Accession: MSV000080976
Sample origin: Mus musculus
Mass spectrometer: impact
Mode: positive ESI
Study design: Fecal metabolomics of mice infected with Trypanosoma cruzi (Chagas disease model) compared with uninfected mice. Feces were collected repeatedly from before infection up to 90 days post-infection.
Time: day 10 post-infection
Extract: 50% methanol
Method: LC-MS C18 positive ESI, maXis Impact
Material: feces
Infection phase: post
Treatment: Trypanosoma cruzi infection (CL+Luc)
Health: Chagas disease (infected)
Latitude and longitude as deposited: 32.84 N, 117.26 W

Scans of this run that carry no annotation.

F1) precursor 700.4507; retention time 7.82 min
99.084:1 103.042:2 108.092:2 115.080:1 117.095:5 131.075:2 158.077:3 175.138:2 186.128:1 215.146:1 233.177:2 255.164:2 306.283:1 313.204:1 333.156:1 371.242:1 389.260:3 391.194:1 449.241:1 507.277:1 565.315:1 623.366:1 664.442:3 671.940:1 681.404:2 682.413:1 697.438:1 700.449:100

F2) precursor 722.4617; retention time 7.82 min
103.042:2 103.079:1 115.079:2 117.093:10 131.078:1 157.106:1 157.128:2 175.134:5 186.129:1 233.182:3 313.195:1 319.138:2 331.210:2 429.285:1 447.287:2 493.266:2 551.302:2 609.349:1 645.475:2 667.386:3 668.392:2 686.449:2 686.936:2 693.470:2 693.959:2 719.499:2 720.496:1 722.464:100

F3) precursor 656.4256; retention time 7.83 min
117.095:7 131.073:6 157.122:2 175.138:3 255.163:3 303.144:1 371.239:1 389.254:1 535.311:2 596.068:2 596.385:2 596.717:1 620.417:4 620.906:5 621.411:1 654.436:1 656.424:100

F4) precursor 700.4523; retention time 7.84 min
87.048:1 99.083:2 103.044:1 115.079:1 117.095:5 131.076:1 133.091:1 157.109:2 175.139:3 186.127:1 215.150:1 233.177:2 255.157:1 291.216:1 333.152:1 371.245:1 389.253:1 391.194:2 447.299:1 449.238:2 507.278:2 566.324:1 623.358:1 664.442:1 671.446:1 671.957:1 681.408:2 700.450:100

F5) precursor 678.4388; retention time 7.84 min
103.042:1 108.090:1 117.095:6 118.094:1 131.072:1 157.125:1 163.098:1 175.136:4 194.106:1 233.180:2 313.203:1 331.217:1 347.168:1 389.254:1 405.212:2 447.300:1 463.254:1 521.302:1 579.356:1 637.382:2 642.419:2 642.920:2 643.427:1 649.439:1 649.936:1 676.436:2 678.436:100

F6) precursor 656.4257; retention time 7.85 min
87.048:1 99.086:1 103.045:1 115.078:1 117.094:5 131.075:2 147.070:1 157.107:1 157.125:1 175.137:4 233.178:1 361.177:1 389.248:1 419.227:2 477.274:1 535.310:2 536.307:1 593.350:1 596.054:1 620.430:1 620.911:2 621.414:1 627.425:1 627.921:2 628.423:1 651.395:1 652.906:1 656.423:100

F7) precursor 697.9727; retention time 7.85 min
81.035:11 87.048:8 103.044:16 117.095:31 157.128:9 158.077:11 175.134:33 177.117:8 186.128:17 233.180:16 275.118:9 313.201:20 389.253:11 507.273:8 565.317:7 566.323:10 623.370:12 664.401:8 664.939:9 667.422:8 671.451:15 671.945:7 681.410:11 693.950:10 694.463:100 694.965:55 695.472:12 696.469:7

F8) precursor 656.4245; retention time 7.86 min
81.035:1 99.084:2 103.044:1 108.091:1 115.078:1 117.095:5 131.074:1 157.113:1 175.137:3 186.127:1 233.176:1 303.143:1 313.203:1 331.211:1 361.185:2 362.194:1 389.255:1 419.230:2 477.271:1 535.306:1 593.352:2 620.413:2 620.912:1 627.423:2 627.910:1 628.423:1 651.395:2 656.424:100

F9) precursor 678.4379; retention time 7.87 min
87.048:1 99.085:1 103.043:1 115.080:1 117.096:4 131.073:2 147.069:1 157.109:1 175.137:4 186.128:1 191.093:1 233.176:2 289.134:1 313.203:1 331.207:1 347.171:1 389.251:2 405.209:1 447.291:1 463.253:2 521.295:1 579.337:2 621.414:1 637.373:2 642.935:1 649.434:2 649.940:1 678.438:100

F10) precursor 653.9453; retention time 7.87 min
99.086:22 103.044:43 108.094:25 115.082:35 117.095:100 157.129:33 175.135:91 186.127:38 205.110:32 233.180:47 313.200:30 331.215:21 361.187:40 371.242:25 389.254:27 419.225:73 445.279:25 477.268:45 535.313:37 593.355:41 594.354:34 620.419:22 627.426:51 627.918:41 650.450:25 650.750:24 651.402:61 652.394:33

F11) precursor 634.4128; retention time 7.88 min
87.051:1 103.042:2 108.091:1 115.080:1 117.096:3 131.075:1 157.105:1 161.085:1 175.138:2 233.179:2 313.201:1 331.210:1 337.229:1 353.236:1 371.251:1 375.205:1 389.251:1 433.241:1 491.296:1 549.325:1 550.332:1 598.407:2 599.406:1 605.405:2 605.920:1 607.374:2 631.454:1 634.411:100

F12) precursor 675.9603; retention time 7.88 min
99.085:26 103.042:60 108.091:16 117.095:100 157.127:31 159.145:15 163.101:24 175.136:68 186.126:17 233.179:35 313.205:27 331.219:16 332.216:15 347.171:31 389.254:16 405.208:39 447.302:16 463.251:35 521.292:36 637.376:38 638.379:19 642.428:19 642.930:16 649.431:30 649.935:32 672.454:100 672.945:43 673.452:31

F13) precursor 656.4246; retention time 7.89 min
87.048:1 99.084:1 103.043:2 117.094:3 157.107:1 157.125:1 175.137:3 205.114:1 233.180:1 255.160:1 303.147:1 313.201:2 361.185:2 389.252:1 419.229:2 447.291:1 477.270:1 505.332:1 535.308:1 563.377:1 593.357:1 620.409:1 620.911:1 627.421:2 627.921:1 628.427:1 651.393:2 656.424:100

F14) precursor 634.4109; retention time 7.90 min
103.042:1 117.095:4 157.106:1 161.086:1 175.138:2 233.177:1 255.159:1 299.145:1 313.204:1 317.156:1 331.217:1 371.247:1 375.197:1 389.256:1 429.280:1 433.245:2 447.292:1 491.291:1 549.324:1 576.700:1 598.396:1 605.408:2 605.910:2 606.412:1 607.367:2 608.368:1 631.408:1 634.411:100

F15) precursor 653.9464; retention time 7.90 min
87.047:14 99.085:20 103.044:24 115.081:16 117.096:100 131.075:29 147.068:26 157.109:21 175.137:64 186.127:22 205.107:13 233.180:43 303.142:13 313.205:21 361.185:43 362.199:13 371.235:14 389.256:28 419.227:25 477.268:24 505.332:14 535.309:24 593.351:31 627.420:28 627.927:21 650.433:48 650.943:16 651.391:46

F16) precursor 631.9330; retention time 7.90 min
81.036:14 87.046:21 99.084:19 103.043:32 117.095:100 131.074:18 133.088:19 157.109:18 157.126:17 161.085:32 175.136:33 186.130:18 233.175:25 291.222:22 313.203:16 317.157:20 375.204:32 389.248:24 433.247:21 447.295:22 491.287:28 549.326:22 598.397:17 605.406:45 605.919:24 607.365:21 628.419:14 628.933:14

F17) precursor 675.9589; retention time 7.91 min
87.047:18 103.040:8 103.080:8 108.092:9 117.096:37 131.075:12 133.091:10 157.125:19 175.136:32 176.140:10 233.173:12 249.142:11 313.202:13 347.169:19 447.289:9 463.258:15 464.251:13 521.292:11 579.338:15 637.373:18 642.439:11 649.429:20 649.930:12 671.954:14 672.448:100 672.951:44 673.468:23 674.407:13

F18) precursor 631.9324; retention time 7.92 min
87.048:43 99.086:18 103.044:62 108.090:24 115.079:33 117.094:100 131.076:16 157.124:31 161.083:18 175.138:59 233.176:32 313.203:49 317.158:32 331.211:27 371.243:23 375.204:39 389.252:34 433.241:45 491.285:25 549.324:25 598.391:22 605.407:43 605.910:36 606.409:28 607.369:31 628.419:31 628.912:20 630.377:21

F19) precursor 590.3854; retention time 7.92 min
87.049:2 115.083:2 131.076:4 175.136:4 189.115:3 233.176:2 313.202:3 327.179:2 331.206:4 403.232:3 461.282:2 533.022:3 533.349:2 554.372:40 554.873:21 555.376:12 587.425:2 590.383:100

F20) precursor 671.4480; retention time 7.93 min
99.085:4 103.045:5 115.077:4 117.095:12 118.099:3 131.075:8 175.135:9 233.178:4 291.216:3 313.204:4 405.209:5 447.292:4 463.257:3 565.350:3 623.395:3 634.411:13 634.915:7 635.310:3 635.407:4 667.917:12 668.421:8 668.942:2 669.462:4 669.925:3 671.445:100

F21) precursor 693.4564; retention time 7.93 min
87.048:3 99.087:4 115.080:3 117.095:11 131.073:11 157.125:4 175.137:7 371.247:4 377.215:3 389.251:5 623.351:3 635.422:3 656.423:8 656.927:6 657.433:3 663.425:3 689.924:10 690.430:16 691.462:24 693.459:100

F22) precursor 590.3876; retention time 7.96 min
117.095:5 131.074:9 133.088:3 175.135:4 233.176:3 313.201:3 389.250:3 403.232:4 532.679:3 533.025:3 533.359:5 554.312:3 554.372:35 554.873:17 555.382:8 587.356:3 587.383:4 590.386:100

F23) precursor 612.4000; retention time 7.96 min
87.047:1 99.085:2 117.095:5 118.098:1 131.077:2 175.137:5 177.168:1 233.180:1 279.234:1 313.205:1 389.218:1 447.265:2 448.270:1 477.315:1 505.299:1 545.333:1 552.371:1 563.342:2 576.384:2 576.896:2 583.400:4 583.896:3 612.399:100

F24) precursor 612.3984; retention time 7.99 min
108.091:1 115.081:1 117.057:1 117.095:3 157.107:1 157.126:1 175.137:2 186.126:1 233.175:1 279.237:1 313.204:1 331.174:1 331.214:1 389.219:1 389.254:1 447.259:3 447.296:2 448.268:1 505.300:2 552.367:1 563.341:2 564.343:1 576.882:1 583.396:4 583.892:4 584.404:1 584.894:1 612.397:100

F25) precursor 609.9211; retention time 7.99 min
87.048:31 99.085:18 115.080:21 117.058:31 117.094:88 157.108:29 175.137:58 233.179:26 255.152:27 279.237:19 313.196:21 331.173:30 371.244:36 389.218:51 389.252:47 447.258:50 447.300:45 505.301:30 552.040:19 563.330:25 583.400:100 583.891:71 584.402:36 606.408:33 606.719:28 606.920:32 607.058:25 607.393:28

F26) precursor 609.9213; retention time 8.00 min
108.090:17 117.060:50 117.095:98 157.108:22 157.126:21 175.137:77 233.180:40 291.204:18 313.203:19 331.175:40 331.204:26 371.242:23 389.217:39 389.249:38 390.255:18 447.255:53 447.295:38 448.267:20 505.296:45 506.295:23 563.342:34 576.392:20 583.397:100 583.893:59 584.402:21 606.407:32 606.713:19 607.397:35

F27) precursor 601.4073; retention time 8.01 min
87.051:5 99.085:7 108.091:6 115.078:4 117.059:11 117.093:8 131.074:5 157.110:7 175.102:5 175.138:6 319.192:8 325.215:14 337.208:100 338.211:23 355.218:11 356.229:5 371.232:5 389.220:11 447.257:11 448.260:4 505.299:12 506.303:5 561.866:6 563.342:9 598.375:12 598.417:6 598.878:4 599.425:10

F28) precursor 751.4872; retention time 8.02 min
99.085:3 103.045:1 108.090:1 117.095:6 131.075:2 157.106:2 157.126:3 175.138:5 176.141:2 186.127:3 233.178:2 313.202:3 319.142:2 331.218:1 377.176:3 389.254:2 435.222:2 447.290:2 493.263:2 551.305:2 563.381:1 609.358:2 667.390:3 722.485:2 725.432:3 748.459:1 749.480:2 751.486:100

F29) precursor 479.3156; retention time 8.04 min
81.075:4 93.073:7 95.090:5 107.088:7 109.106:5 135.121:5 159.120:5 163.152:5 165.094:30 175.112:5 187.074:11 189.167:5 197.086:9 399.322:5 477.301:28 479.315:100

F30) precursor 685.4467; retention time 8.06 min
99.085:2 103.043:2 108.089:1 115.078:1 117.095:7 131.074:1 137.112:1 157.125:2 175.137:4 186.128:1 233.178:2 313.201:1 331.212:1 361.191:2 371.238:1 389.249:2 419.224:2 447.290:1 477.274:2 505.337:1 535.306:1 536.311:1 593.346:1 649.933:1 651.394:3 656.437:2 656.945:1 685.446:100

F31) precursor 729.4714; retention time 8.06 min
87.048:1 99.086:1 103.043:3 115.079:1 117.095:7 131.075:2 157.109:4 158.080:1 175.137:4 176.141:1 186.127:3 233.181:2 255.156:1 291.220:1 313.200:2 333.153:2 371.245:1 389.251:2 391.197:2 447.291:1 449.238:2 505.333:2 565.315:2 623.367:2 681.402:2 700.467:2 700.977:1 729.472:100

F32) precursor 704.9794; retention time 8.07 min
99.085:29 115.079:27 117.094:100 157.106:33 157.127:25 163.100:22 175.138:63 186.127:32 191.091:20 233.178:73 291.219:28 313.200:27 331.217:23 347.177:21 389.255:33 405.214:35 463.255:34 521.299:33 579.335:25 637.375:25 678.454:20 678.955:32 695.418:35 700.972:21 701.467:75 701.973:44 702.459:21 703.448:31

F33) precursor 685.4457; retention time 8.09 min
99.085:1 103.043:2 115.081:1 117.095:5 118.100:1 147.069:1 157.108:1 157.123:1 175.137:4 186.128:2 215.150:1 233.178:2 313.199:1 331.213:1 361.185:2 371.245:1 389.252:2 419.224:2 429.275:1 447.297:1 477.271:2 478.273:1 535.311:2 593.348:2 651.396:2 656.441:2 656.942:1 685.445:100

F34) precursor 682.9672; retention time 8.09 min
87.049:22 99.085:24 103.043:31 108.091:20 115.081:24 117.094:100 147.070:17 157.108:17 157.127:28 175.138:61 186.128:24 233.176:28 291.220:18 313.203:27 331.213:21 361.185:31 389.252:33 419.230:28 447.292:19 477.268:31 535.313:26 593.348:33 651.392:33 656.445:32 656.941:19 679.461:63 679.960:25 680.468:33

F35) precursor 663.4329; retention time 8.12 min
87.047:1 99.084:1 103.043:2 115.079:1 117.095:4 157.105:1 157.123:1 175.136:2 186.126:1 219.126:1 233.179:1 255.159:1 313.201:1 331.213:1 371.252:1 375.201:2 389.251:2 433.241:2 447.300:2 491.286:1 505.336:1 549.326:2 607.368:1 608.368:1 634.424:2 634.924:1 661.459:3 663.431:100

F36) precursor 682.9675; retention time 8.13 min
99.084:10 103.043:12 115.078:15 117.095:55 131.073:10 157.106:14 157.127:14 175.136:31 186.126:10 233.179:16 255.159:9 313.200:10 361.185:10 389.253:11 401.340:11 419.230:12 447.294:12 535.312:11 593.355:11 625.749:8 651.395:14 656.439:8 678.947:10 679.456:100 679.960:42 680.459:17 681.433:11 681.465:10

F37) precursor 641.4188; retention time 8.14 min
87.047:1 99.084:1 117.059:2 117.095:4 131.074:1 157.128:2 175.138:3 186.129:1 233.179:1 255.160:2 313.203:1 371.244:1 389.256:2 429.289:1 447.259:2 447.290:2 505.309:2 563.345:2 581.388:2 581.717:1 582.055:1 586.398:1 612.415:5 612.921:2 613.425:2 621.400:1 639.421:1 641.418:100

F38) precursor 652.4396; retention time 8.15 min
87.049:31 99.085:31 103.042:57 115.080:24 117.095:100 133.089:32 157.130:43 175.136:57 375.204:40 389.256:28 419.261:29 433.239:45 491.287:42 492.285:25 549.324:74 550.333:29 596.057:35 596.398:31 607.377:50 612.910:31 648.914:83 649.416:99 649.496:24 649.927:56 650.078:39 650.411:65 650.466:32 650.750:38

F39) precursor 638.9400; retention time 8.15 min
87.049:20 117.059:41 117.096:78 131.073:19 175.101:25 175.135:56 233.177:39 331.177:28 331.215:26 371.234:20 389.215:27 389.250:33 390.219:20 447.255:34 447.288:33 505.314:29 563.345:30 581.716:18 612.415:100 612.917:73 613.421:20 621.393:22 635.409:49 635.743:20 636.069:23 636.389:19 637.394:21 637.438:21

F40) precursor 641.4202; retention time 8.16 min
87.049:1 99.085:1 115.082:1 117.059:1 117.095:4 157.109:1 157.126:1 175.135:2 233.178:2 255.161:1 313.200:1 331.178:1 331.205:1 371.243:1 389.217:2 389.248:1 447.262:2 505.301:2 563.342:2 564.348:1 581.383:1 581.719:1 612.413:5 612.918:2 613.421:2 621.386:2 622.386:1 641.419:100

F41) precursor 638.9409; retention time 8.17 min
117.059:37 117.095:100 133.092:21 157.108:21 157.128:27 175.138:59 186.128:25 233.178:35 331.174:41 331.207:23 371.241:21 389.217:49 389.253:26 447.257:24 447.285:24 505.301:56 506.302:21 563.344:36 581.244:23 612.414:87 612.921:49 613.420:23 621.390:37 622.383:21 635.434:49 635.734:24 636.069:31 637.408:25

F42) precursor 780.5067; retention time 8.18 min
87.048:2 99.086:2 103.042:1 115.079:2 117.095:8 133.089:2 157.107:3 157.126:4 175.136:6 186.128:4 215.147:2 233.177:4 319.139:1 331.213:1 377.181:2 389.254:4 429.286:1 435.216:2 447.291:2 505.334:2 551.302:2 563.383:2 609.345:2 667.390:2 725.428:2 778.534:2 778.868:5 780.507:100

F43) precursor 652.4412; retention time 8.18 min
81.035:15 87.049:17 89.064:26 99.084:26 108.091:18 115.081:15 117.096:41 157.126:21 175.137:33 233.178:22 375.200:13 389.253:30 433.242:17 535.337:14 549.320:22 590.731:17 591.061:21 591.731:21 612.915:25 613.414:17 637.301:17 648.417:14 648.918:98 649.417:100 649.919:55 650.077:28 650.417:67 650.748:23

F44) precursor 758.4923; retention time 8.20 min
87.049:2 99.085:2 103.042:2 115.080:2 117.095:7 131.075:2 133.091:2 157.107:2 157.125:2 175.136:6 186.128:4 233.178:3 313.201:2 331.213:2 389.254:3 391.197:2 447.296:2 449.238:2 505.335:2 507.282:2 563.373:1 565.319:2 623.361:2 624.370:1 681.399:2 739.449:3 740.450:1 758.493:100

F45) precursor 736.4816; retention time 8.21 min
87.050:1 99.085:1 103.042:2 115.079:1 117.094:6 131.073:1 157.107:2 157.126:2 175.137:5 186.127:3 215.147:1 233.179:2 255.163:1 313.205:2 331.213:1 347.172:2 389.254:3 405.215:1 447.295:2 463.249:2 505.344:2 521.302:2 563.375:1 579.331:2 637.376:2 695.421:2 707.983:1 736.479:100

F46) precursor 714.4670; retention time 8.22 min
87.050:1 99.085:2 103.044:2 115.079:1 117.095:5 131.074:1 157.107:2 157.126:1 175.137:3 186.128:2 233.178:2 313.200:2 331.211:1 361.187:2 371.240:1 389.253:2 419.227:3 447.294:2 477.270:2 505.336:1 535.311:1 593.350:2 651.391:2 652.395:1 685.462:1 685.971:1 709.437:3 714.466:100

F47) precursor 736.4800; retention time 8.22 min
87.050:1 99.082:2 103.043:2 115.080:1 117.094:5 157.123:2 165.085:1 175.137:5 186.128:2 215.150:2 233.177:2 313.200:1 331.214:1 347.171:2 371.241:1 389.253:2 405.213:2 447.292:2 463.253:1 505.331:2 521.295:1 563.377:1 579.336:2 580.334:1 637.379:2 695.419:2 696.424:1 736.480:100

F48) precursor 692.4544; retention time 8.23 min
87.047:1 99.085:1 103.043:2 115.078:1 117.096:4 157.108:2 157.125:1 175.136:3 186.130:2 215.149:1 233.177:1 313.203:1 371.242:1 375.202:1 389.252:2 433.244:2 447.299:2 491.284:2 505.336:1 549.330:2 563.378:1 607.367:2 663.956:1 665.413:2 666.409:1 689.441:2 690.458:1 692.453:100

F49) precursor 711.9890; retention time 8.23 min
99.083:22 103.043:37 115.079:22 117.095:100 157.106:42 157.127:28 172.096:21 175.136:71 186.128:30 233.179:44 255.161:18 313.202:22 331.211:31 361.186:37 389.252:55 419.224:30 447.287:32 477.268:40 535.309:38 593.354:33 651.395:44 685.461:34 685.964:19 708.474:74 708.797:32 708.979:25 709.440:58 710.443:21

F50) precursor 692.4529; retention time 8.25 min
81.036:1 87.050:1 103.044:2 115.080:1 117.095:4 157.125:1 161.085:1 175.136:4 186.127:2 233.179:2 255.164:1 313.204:1 331.211:1 375.202:2 389.252:2 433.240:2 447.295:2 491.282:2 505.334:1 549.325:2 563.374:1 607.366:2 630.420:1 663.451:1 663.948:1 665.411:2 689.439:1 692.453:100

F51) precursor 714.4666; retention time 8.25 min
81.037:1 87.048:2 103.043:2 115.078:1 117.095:4 157.107:2 157.126:2 175.137:4 177.113:1 186.127:2 205.108:1 215.150:1 233.177:3 313.202:2 331.214:1 361.182:2 371.241:1 389.256:4 419.227:3 447.292:2 477.271:2 505.339:1 535.309:2 593.351:2 651.396:2 685.462:1 709.437:2 714.466:100
